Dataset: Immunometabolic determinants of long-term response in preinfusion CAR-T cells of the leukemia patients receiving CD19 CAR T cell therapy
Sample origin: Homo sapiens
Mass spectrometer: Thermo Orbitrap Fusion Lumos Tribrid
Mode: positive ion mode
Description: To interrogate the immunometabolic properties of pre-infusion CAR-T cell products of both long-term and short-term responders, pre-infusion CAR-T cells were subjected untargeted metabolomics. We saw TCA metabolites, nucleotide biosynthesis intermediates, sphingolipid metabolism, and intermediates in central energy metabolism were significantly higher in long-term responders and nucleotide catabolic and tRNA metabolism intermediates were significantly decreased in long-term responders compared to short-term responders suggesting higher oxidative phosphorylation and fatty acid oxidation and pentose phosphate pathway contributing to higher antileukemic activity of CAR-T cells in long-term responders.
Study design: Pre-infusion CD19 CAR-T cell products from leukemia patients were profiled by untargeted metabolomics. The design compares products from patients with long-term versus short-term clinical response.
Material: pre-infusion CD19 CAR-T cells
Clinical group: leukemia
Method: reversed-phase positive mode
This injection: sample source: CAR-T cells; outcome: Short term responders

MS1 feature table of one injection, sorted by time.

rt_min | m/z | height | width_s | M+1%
5.23 | 548.2917 | 2.9e5 | 4 | 30
5.23 | 712.2224 | 2.8e5 | 5 | -
5.23 | 996.3057 | 2.8e5 | 3 | -
5.23 | 1107.1164 | 2.6e5 | 4 | -
5.23 | 830.2571 | 2.5e5 | 3 | 155
5.23 | 996.4062 | 2.4e5 | 4 | -
5.23 | 290.1600 | 2.3e5 | 4 | -
5.23 | 996.2057 | 2.2e5 | 3 | 127
5.23 | 1106.8936 | 2.1e5 | 2 | -
5.24 | 779.9750 | 5.0e5 | 4 | -
5.24 | 766.6234 | 3.7e5 | 3 | -
5.24 | 712.0795 | 3.5e5 | 3 | -
5.24 | 1428.4415 | 3.5e5 | 3 | -
5.24 | 659.7480 | 3.0e5 | 3 | -
5.24 | 1071.0837 | 3.0e5 | 2 | 92
5.24 | 857.0697 | 2.8e5 | 3 | 55
5.24 | 830.3415 | 2.4e5 | 3 | 140
5.24 | 712.3660 | 2.1e5 | 3 | -
5.24 | 906.2805 | 1.9e5 | 3 | -
5.25 | 857.4702 | 1.3e6 | 3 | -
5.25 | 714.5595 | 1.3e6 | 4 | 90
5.25 | 857.2700 | 1.3e6 | 3 | 55
5.25 | 779.7925 | 1.3e6 | 4 | -
5.25 | 779.3368 | 1.2e6 | 3 | -
5.25 | 952.5216 | 1.1e6 | 3 | -
5.25 | 769.2430 | 1.1e6 | 3 | -
5.25 | 857.5703 | 1.0e6 | 4 | -
5.25 | 952.4095 | 9.5e5 | 3 | 126
5.25 | 769.1519 | 9.1e5 | 3 | -
5.25 | 1071.7108 | 9.0e5 | 3 | -
5.25 | 1071.5854 | 8.8e5 | 3 | -
5.25 | 857.1691 | 8.4e5 | 3 | 118
5.25 | 1071.3342 | 7.5e5 | 4 | 84
5.25 | 952.8549 | 7.5e5 | 4 | -
5.25 | 714.4765 | 7.4e5 | 3 | 170
5.25 | 779.8840 | 6.7e5 | 4 | -
5.25 | 769.0608 | 6.4e5 | 3 | -
5.25 | 705.2236 | 6.2e5 | 4 | -
5.25 | 705.1398 | 6.2e5 | 4 | -
5.25 | 779.2458 | 6.1e5 | 3 | -
5.25 | 952.2984 | 6.0e5 | 3 | 208
5.25 | 705.3069 | 5.9e5 | 5 | -
5.25 | 705.0565 | 5.6e5 | 3 | 97
5.25 | 768.9694 | 5.6e5 | 2 | -
5.25 | 845.9660 | 5.5e5 | 4 | -
5.25 | 769.4251 | 5.4e5 | 3 | -
5.25 | 1071.9606 | 5.2e5 | 3 | -
5.25 | 1224.3795 | 5.1e5 | 4 | -
5.25 | 846.1666 | 5.1e5 | 3 | -
5.25 | 857.8710 | 4.6e5 | 3 | -
5.25 | 1224.5244 | 4.6e5 | 3 | -
5.25 | 1224.2380 | 4.5e5 | 2 | -
5.25 | 769.5164 | 4.4e5 | 3 | -
5.25 | 845.8656 | 3.4e5 | 4 | -
5.25 | 659.8256 | 3.4e5 | 3 | -
5.25 | 769.6077 | 3.1e5 | 3 | -
5.25 | 953.1891 | 2.9e5 | 2 | -
5.25 | 1057.2044 | 2.8e5 | 3 | -
5.25 | 1428.2762 | 2.7e5 | 4 | 103
5.25 | 846.4667 | 2.6e5 | 3 | -
5.25 | 780.0659 | 2.6e5 | 4 | -
5.25 | 766.9311 | 2.6e5 | 5 | -
5.25 | 939.8501 | 2.5e5 | 4 | 85
5.25 | 830.7588 | 2.5e5 | 3 | -
5.25 | 939.7386 | 2.5e5 | 3 | 106
5.25 | 714.3923 | 2.4e5 | 4 | -
5.25 | 1428.6097 | 2.3e5 | 3 | -
5.25 | 996.6081 | 2.2e5 | 4 | -
5.25 | 767.0093 | 2.1e5 | 3 | -
5.25 | 906.0984 | 2.0e5 | 5 | -
5.25 | 857.9713 | 1.8e5 | 3 | -
5.25 | 253.1414 | 1.8e5 | 4 | -
5.25 | 659.5946 | 1.7e5 | 3 | -
5.25 | 845.6661 | 1.7e5 | 4 | -
5.26 | 1071.4598 | 8.8e5 | 4 | -
5.26 | 769.3340 | 8.3e5 | 3 | -
5.26 | 846.0663 | 5.5e5 | 4 | -
5.26 | 714.9773 | 5.5e5 | 4 | -
5.26 | 1224.6668 | 4.7e5 | 2 | -
5.26 | 715.0613 | 3.8e5 | 3 | -
5.26 | 1071.2091 | 3.7e5 | 3 | 53
5.26 | 123.1168 | 3.6e5 | 4 | -
5.26 | 178.2837 | 3.5e5 | 2 | -
5.26 | 845.7644 | 3.0e5 | 3 | -
5.26 | 659.9025 | 2.9e5 | 3 | -
5.26 | 952.1873 | 2.6e5 | 5 | -
5.26 | 659.6713 | 2.5e5 | 5 | -
5.26 | 1057.4556 | 2.5e5 | 3 | -
5.26 | 704.9724 | 2.4e5 | 3 | 98
5.26 | 1224.0949 | 2.2e5 | 4 | -
5.26 | 767.0857 | 2.2e5 | 4 | -
5.26 | 578.3384 | 2.0e5 | 3 | -
5.26 | 780.1572 | 1.9e5 | 4 | -
5.26 | 1057.5810 | 1.7e5 | 3 | -
5.27 | 939.6269 | 1.9e5 | 3 | 181
5.28 | 608.3856 | 1.0e6 | 3 | 33
5.28 | 390.0715 | 1.7e5 | 3 | -
5.28 | 705.5581 | 2.1e5 | 4 | -
5.29 | 169.0859 | 9.7e5 | 5 | 12
5.29 | 232.1909 | 7.2e5 | 3 | -
5.29 | 659.9798 | 1.7e5 | 4 | -
5.31 | 592.3178 | 3.2e5 | 3 | -
5.31 | 1057.3315 | 3.0e5 | 4 | -
5.31 | 264.1595 | 2.8e5 | 3 | -
5.31 | 1132.8550 | 2.3e5 | 4 | -
5.31 | 933.1788 | 2.3e5 | 4 | -
5.31 | 1219.7649 | 2.0e5 | 4 | -
5.32 | 932.9996 | 3.3e5 | 4 | -
5.32 | 1057.3993 | 2.8e5 | 4 | -
5.32 | 933.0592 | 2.7e5 | 6 | -
5.32 | 991.1245 | 2.4e5 | 4 | -
5.32 | 881.2783 | 1.9e5 | 3 | -
5.32 | 1132.5680 | 1.9e5 | 4 | -
5.32 | 881.3899 | 1.8e5 | 3 | -
5.33 | 453.3437 | 4.3e5 | 3 | 34
5.33 | 1057.2657 | 3.4e5 | 6 | -
5.33 | 991.1880 | 3.3e5 | 3 | -
5.33 | 932.8832 | 3.0e5 | 4 | -
5.33 | 881.1115 | 2.9e5 | 3 | -
5.33 | 1057.1330 | 2.8e5 | 3 | 97
5.33 | 1132.6395 | 2.6e5 | 3 | -
5.33 | 1057.5319 | 2.4e5 | 3 | -
5.33 | 991.5636 | 2.3e5 | 3 | -
5.33 | 881.2228 | 2.2e5 | 3 | -
5.33 | 932.7626 | 2.2e5 | 2 | -
5.33 | 1132.4970 | 2.2e5 | 6 | -
5.33 | 211.0942 | 2.1e5 | 5 | -
5.33 | 1220.0735 | 2.0e5 | 3 | -
5.33 | 1219.8438 | 1.9e5 | 7 | -
5.33 | 932.8241 | 1.9e5 | 5 | -
5.33 | 1219.5322 | 1.9e5 | 3 | -
5.33 | 991.2490 | 1.8e5 | 6 | -
5.33 | 1219.6121 | 1.6e5 | 4 | -
5.33 | 622.3648 | 1.6e5 | 4 | -
5.34 | 652.4118 | 8.3e5 | 3 | 33
5.34 | 932.9412 | 3.1e5 | 5 | -
5.34 | 991.4380 | 2.4e5 | 3 | -
5.34 | 990.9969 | 2.3e5 | 6 | -
5.34 | 1132.7122 | 1.7e5 | 7 | -
5.35 | 218.2115 | 1.3e6 | 3 | 11
5.35 | 1132.7832 | 3.1e5 | 2 | -
5.35 | 991.3119 | 2.1e5 | 4 | -
5.36 | 284.2068 | 1.1e6 | 3 | 12
5.37 | 566.4277 | 3.1e5 | 3 | 35
5.38 | 271.1154 | 1.8e5 | 8 | -
5.39 | 198.1277 | 3.6e5 | 3 | 17
5.39 | 636.3441 | 1.9e5 | 4 | -
5.40 | 696.4377 | 3.5e5 | 3 | 42
5.40 | 357.2359 | 2.5e5 | 3 | 34
5.40 | 213.1121 | 1.8e5 | 8 | -
5.40 | 348.7225 | 1.7e5 | 3 | -
5.46 | 379.2491 | 2.6e5 | 3 | -
5.47 | 436.1750 | 1.9e5 | 3 | -
5.49 | 178.0863 | 1.7e5 | 6 | -
5.50 | 341.1572 | 1.9e5 | 8 | -
5.50 | 794.6470 | 1.8e5 | 3 | -
5.52 | 271.1153 | 2.6e5 | 4 | -
5.52 | 401.2621 | 2.4e5 | 3 | 43
5.52 | 841.4495 | 2.2e5 | 2 | -
5.54 | 841.3920 | 2.1e5 | 3 | -
5.55 | 140.0817 | 3.7e5 | 3 | -
5.56 | 218.2115 | 2.9e5 | 4 | -
5.56 | 894.0416 | 1.7e5 | 5 | -
5.57 | 139.0753 | 4.1e5 | 6 | -
5.57 | 423.2754 | 2.4e5 | 3 | 40
5.57 | 143.9969 | 2.0e5 | 66 | -
5.58 | 167.0127 | 3.3e5 | 66 | -
5.59 | 253.0641 | 5.0e5 | 3 | -
5.59 | 213.1131 | 2.2e5 | 3 | -
5.59 | 163.0946 | 1.9e5 | 3 | -
5.59 | 269.1568 | 1.8e5 | 18 | -
5.59 | 253.1048 | 1.6e5 | 4 | -
5.60 | 167.0895 | 1.1e6 | 4 | 9
5.60 | 710.3469 | 3.3e5 | 2 | 67
5.60 | 445.2884 | 2.8e5 | 3 | 42
5.60 | 151.0353 | 1.6e5 | 67 | -
5.61 | 271.1520 | 2.0e5 | 3 | -
5.63 | 113.9636 | 8.3e5 | 11 | -
5.63 | 329.1572 | 2.4e5 | 3 | -
5.63 | 300.2779 | 2.3e5 | 3 | 51
5.67 | 201.1023 | 3.3e5 | 4 | -
5.67 | 159.0916 | 3.2e5 | 3 | -
5.67 | 130.0651 | 1.8e5 | 3 | -
5.68 | 188.0707 | 3.4e5 | 3 | -
5.68 | 143.0396 | 2.8e5 | 5 | -
5.69 | 247.1078 | 1.4e6 | 3 | 16
5.69 | 111.0804 | 4.9e5 | 8 | -
5.69 | 123.0804 | 4.0e5 | 6 | -
5.69 | 141.9586 | 3.3e5 | 6 | -
5.69 | 269.0897 | 3.0e5 | 3 | -
5.69 | 165.0910 | 2.7e5 | 7 | -
5.69 | 489.3143 | 2.4e5 | 3 | -
5.69 | 269.1568 | 2.2e5 | 5 | -
5.69 | 109.0648 | 2.0e5 | 15 | -
5.71 | 169.9772 | 2.2e5 | 8 | -
5.71 | 128.9507 | 2.1e5 | 6 | -
5.72 | 153.0910 | 4.0e5 | 9 | -
5.72 | 167.0128 | 3.5e5 | 4 | -
5.72 | 171.1015 | 2.1e5 | 9 | -
5.73 | 158.0028 | 6.8e5 | 4 | -
5.73 | 125.9862 | 6.4e5 | 5 | -
5.73 | 113.9636 | 6.3e5 | 3 | -
5.73 | 127.0865 | 5.7e5 | 5 | -
5.73 | 271.1153 | 3.2e5 | 2 | -
5.73 | 211.1329 | 3.0e5 | 4 | -
5.73 | 271.1725 | 2.2e5 | 5 | -
5.73 | 511.3275 | 2.0e5 | 2 | -
5.73 | 143.9968 | 1.8e5 | 4 | -
5.78 | 122.0965 | 1.1e6 | 12 | -
5.79 | 113.1072 | 5.2e5 | 28 | 7
5.85 | 127.0865 | 9.4e5 | 8 | 9
5.85 | 115.0865 | 5.4e5 | 77 | -
5.85 | 111.0552 | 3.1e5 | 108 | -
5.85 | 187.1078 | 3.1e5 | 71 | -
5.85 | 160.1160 | 1.7e5 | 47 | -
5.87 | 218.2114 | 2.1e5 | 3 | -
5.87 | 173.1284 | 6.6e5 | 74 | -
5.87 | 126.0549 | 2.9e5 | 103 | -
5.87 | 145.1336 | 2.0e5 | 145 | -
5.88 | 179.0928 | 1.1e6 | 21 | 7
5.88 | 125.0363 | 4.0e5 | 50 | -
5.88 | 129.0658 | 3.0e5 | 71 | -
5.88 | 138.0661 | 2.9e5 | 41 | -
5.88 | 115.0501 | 2.5e5 | 44 | -
5.88 | 100.0393 | 1.8e5 | 26 | -
5.97 | 129.1022 | 5.2e5 | 61 | 7
5.97 | 167.0128 | 1.7e5 | 9 | -
5.98 | 113.9636 | 6.0e5 | 8 | -
6.00 | 163.1328 | 1.3e6 | 3 | 8
6.00 | 185.1150 | 6.8e5 | 3 | -
6.02 | 181.1084 | 1.7e5 | 36 | -
6.04 | 113.0708 | 1.2e6 | 27 | -
6.04 | 202.1084 | 2.5e5 | 43 | -
6.05 | 163.0977 | 3.3e5 | 42 | -
6.05 | 137.0820 | 2.5e5 | 25 | -
6.05 | 121.0635 | 1.7e5 | 21 | -
6.06 | 127.0865 | 1.1e6 | 29 | -
6.06 | 122.0713 | 5.5e5 | 49 | -
6.06 | 125.0709 | 4.0e5 | 68 | -
6.06 | 125.0363 | 3.7e5 | 74 | -
6.06 | 157.0971 | 3.7e5 | 68 | -
6.06 | 201.1234 | 2.8e5 | 72 | -
6.06 | 117.0658 | 2.0e5 | 41 | -
6.06 | 126.0661 | 1.7e5 | 45 | -
6.07 | 141.0658 | 4.4e5 | 89 | -
6.07 | 116.0705 | 2.2e5 | 69 | -
6.07 | 169.0971 | 1.8e5 | 61 | -
6.08 | 1050.3730 | 2.1e5 | 5 | -
6.09 | 1120.1967 | 3.9e5 | 5 | 132
6.09 | 1200.4941 | 3.3e5 | 4 | -
6.09 | 1120.7287 | 2.2e5 | 5 | -
6.09 | 1200.2101 | 5.6e5 | 2 | -
6.09 | 1120.1286 | 4.7e5 | 2 | -
6.09 | 1120.2651 | 4.4e5 | 2 | -
6.09 | 1200.1367 | 4.3e5 | 3 | -
6.09 | 1200.2806 | 3.8e5 | 2 | -
6.09 | 1292.4561 | 3.6e5 | 3 | -
6.09 | 1200.4222 | 3.1e5 | 4 | -
6.09 | 1400.4118 | 3.0e5 | 2 | -
6.09 | 1120.3952 | 3.0e5 | 3 | -
6.09 | 1292.6086 | 2.8e5 | 4 | -
6.09 | 1292.7615 | 2.2e5 | 5 | -
6.09 | 1292.3756 | 2.2e5 | 4 | -
6.09 | 1050.3083 | 2.1e5 | 3 | -
6.09 | 1050.2441 | 1.9e5 | 4 | -
6.09 | 1292.2978 | 1.7e5 | 3 | -
6.09 | 1120.6650 | 1.7e5 | 2 | -
6.10 | 1120.3298 | 5.5e5 | 3 | -
6.10 | 1200.3528 | 4.8e5 | 4 | -
6.10 | 178.2839 | 4.5e5 | 3 | -
6.10 | 1292.5297 | 3.9e5 | 3 | -
6.10 | 1120.5967 | 1.9e5 | 5 | -
6.10 | 142.0974 | 1.8e5 | 41 | -
6.10 | 1050.6198 | 1.7e5 | 4 | -
6.12 | 171.1127 | 2.0e5 | 45 | -
6.13 | 184.2054 | 5.4e5 | 3 | -
6.13 | 146.1534 | 2.9e5 | 3 | -
6.13 | 216.1950 | 2.1e5 | 3 | -
6.14 | 203.2135 | 1.7e5 | 3 | -
6.17 | 246.1333 | 2.1e5 | 4 | -
6.17 | 229.1070 | 1.7e5 | 4 | -
6.17 | 130.0862 | 1.6e5 | 68 | -
6.18 | 173.0920 | 2.5e5 | 63 | -
6.19 | 126.1025 | 6.4e5 | 39 | -
6.19 | 113.1072 | 6.4e5 | 72 | -
6.19 | 111.0916 | 6.2e5 | 40 | -
6.19 | 158.9612 | 6.0e5 | 69 | -
6.19 | 313.1810 | 2.1e5 | 41 | -
6.19 | 138.1024 | 1.6e5 | 39 | -
6.20 | 131.0814 | 4.4e5 | 45 | -
6.20 | 171.0763 | 2.5e5 | 72 | -
6.20 | 137.0708 | 1.6e5 | 50 | -
6.21 | 113.0709 | 1.0e6 | 21 | -
6.27 | 128.1181 | 2.4e5 | 39 | -
6.27 | 233.0786 | 2.1e5 | 3 | -
6.28 | 295.1519 | 1.7e5 | 4 | -
6.28 | 130.0974 | 1.7e5 | 33 | -
6.32 | 171.1491 | 3.4e5 | 111 | -
6.32 | 112.0868 | 2.4e5 | 37 | -
6.38 | 151.0976 | 1.6e5 | 36 | -
6.47 | 153.1134 | 1.8e5 | 32 | -
6.49 | 212.1645 | 2.0e5 | 3 | -
6.51 | 271.1725 | 1.1e6 | 53 | -
6.53 | 158.0028 | 2.8e5 | 61 | -
6.54 | 110.0712 | 1.8e5 | 50 | -
6.55 | 1222.3412 | 2.0e5 | 3 | -
6.56 | 311.1652 | 8.1e5 | 40 | -
6.56 | 253.1619 | 5.6e5 | 42 | 20
6.56 | 332.2253 | 2.0e5 | 9 | -
6.56 | 272.1756 | 1.7e5 | 33 | -
6.57 | 1222.1939 | 2.1e5 | 3 | -
6.57 | 1222.4837 | 1.8e5 | 5 | -
6.60 | 118.0862 | 1.1e6 | 34 | -
6.64 | 122.0964 | 1.2e6 | 44 | -
6.68 | 309.1495 | 7.2e5 | 28 | 20
6.68 | 270.1599 | 4.0e5 | 27 | -
6.68 | 283.1726 | 2.2e5 | 45 | -
6.69 | 262.2378 | 2.6e5 | 3 | -
6.71 | 311.1468 | 2.5e5 | 9 | -
6.71 | 136.0215 | 2.2e5 | 9 | -
6.71 | 288.1807 | 2.0e5 | 8 | -
6.71 | 140.0818 | 5.6e5 | 9 | -
6.72 | 251.1463 | 6.1e5 | 28 | 13
6.73 | 199.1149 | 1.6e5 | 20 | -
6.76 | 155.1067 | 5.7e5 | 5 | 9
6.76 | 125.9862 | 3.9e5 | 97 | -
6.76 | 137.0960 | 3.7e5 | 27 | -
6.77 | 323.1651 | 1.6e5 | 33 | -
6.78 | 295.1518 | 1.7e5 | 5 | -
6.82 | 327.1965 | 3.5e5 | 23 | 21
6.83 | 122.0964 | 1.0e6 | 3 | -
6.84 | 118.0862 | 1.1e6 | 11 | -
6.87 | 244.1908 | 1.1e6 | 3 | 12
6.87 | 266.1727 | 9.8e5 | 3 | 18
6.87 | 198.1853 | 2.8e5 | 3 | -
6.89 | 195.1380 | 1.0e6 | 6 | 15
6.89 | 327.1600 | 4.3e5 | 38 | 17
6.89 | 213.1485 | 3.3e5 | 8 | -
6.89 | 230.1752 | 2.7e5 | 4 | -
6.92 | 257.0573 | 4.3e5 | 3 | -
6.92 | 279.0393 | 2.5e5 | 3 | -
6.93 | 396.3108 | 9.0e5 | 3 | 28
6.93 | 274.0839 | 1.8e5 | 3 | -
6.93 | 181.1224 | 1.7e5 | 75 | -
6.94 | 334.1861 | 2.0e5 | 3 | -
6.98 | 415.2018 | 4.1e5 | 3 | 31
6.98 | 167.0127 | 2.8e5 | 86 | -
6.99 | 611.1851 | 2.4e5 | 167 | -
7.02 | 118.0862 | 1.2e6 | 8 | -
7.07 | 284.9612 | 2.4e5 | 3 | -
7.07 | 286.9582 | 2.4e5 | 3 | -
7.08 | 122.0964 | 1.3e6 | 8 | -
7.08 | 118.0862 | 1.2e6 | 5 | -
7.08 | 339.1963 | 4.4e5 | 18 | 18
7.08 | 327.1416 | 3.4e5 | 5 | 16
7.08 | 322.1863 | 2.5e5 | 3 | -
7.08 | 369.2069 | 1.7e5 | 27 | -
7.09 | 123.0804 | 6.3e5 | 12 | -
7.10 | 200.2373 | 3.9e5 | 3 | -
7.10 | 128.1182 | 1.9e5 | 4 | -
7.11 | 329.2144 | 7.5e5 | 31 | 22
7.14 | 304.1757 | 1.7e5 | 3 | -
7.15 | 383.1746 | 1.8e5 | 3 | -
7.18 | 214.2529 | 4.4e5 | 6 | 14
7.18 | 302.1964 | 1.9e5 | 6 | -
7.19 | 1049.0746 | 4.7e5 | 3 | 23
7.19 | 261.1098 | 4.4e5 | 3 | 17
7.19 | 227.1279 | 3.0e5 | 4 | -
7.20 | 124.0869 | 1.0e6 | 6 | -
7.20 | 1048.8242 | 3.4e5 | 3 | 125
7.20 | 1049.5765 | 2.6e5 | 3 | -
7.20 | 126.1025 | 2.5e5 | 9 | -
7.20 | 1048.5728 | 1.8e5 | 3 | -
7.21 | 200.2374 | 4.3e5 | 3 | 17
7.21 | 240.2323 | 2.6e5 | 3 | -
7.22 | 301.2851 | 5.6e5 | 3 | 23
7.23 | 118.0862 | 1.2e6 | 2 | -
7.24 | 122.0964 | 1.3e6 | 10 | -
7.24 | 311.1456 | 2.1e5 | 8 | -
7.24 | 293.1728 | 1.6e5 | 7 | -
7.25 | 290.2691 | 1.3e6 | 3 | 15
7.27 | 124.0869 | 6.9e5 | 2 | -
7.29 | 131.1178 | 9.1e5 | 5 | -
7.29 | 538.1639 | 2.5e5 | 199 | -
7.31 | 163.1117 | 3.5e5 | 4 | -
7.31 | 272.2585 | 2.7e5 | 3 | -
7.32 | 124.0867 | 4.8e5 | 3 | -
7.34 | 200.2373 | 3.3e5 | 4 | -
7.36 | 288.2898 | 2.5e5 | 3 | -
7.37 | 242.2844 | 1.9e5 | 3 | -
7.37 | 192.1384 | 1.7e5 | 3 | -
7.38 | 297.1859 | 1.3e6 | 34 | -
7.38 | 131.1178 | 9.0e5 | 5 | -
7.40 | 118.0862 | 1.2e6 | 7 | -
7.41 | 250.1779 | 7.7e5 | 5 | -
7.42 | 214.2529 | 3.3e5 | 4 | -
7.42 | 211.1693 | 1.7e5 | 5 | -
7.43 | 269.2111 | 4.5e5 | 10 | 20
7.43 | 298.1888 | 2.1e5 | 27 | -
7.43 | 372.2435 | 2.0e5 | 3 | -
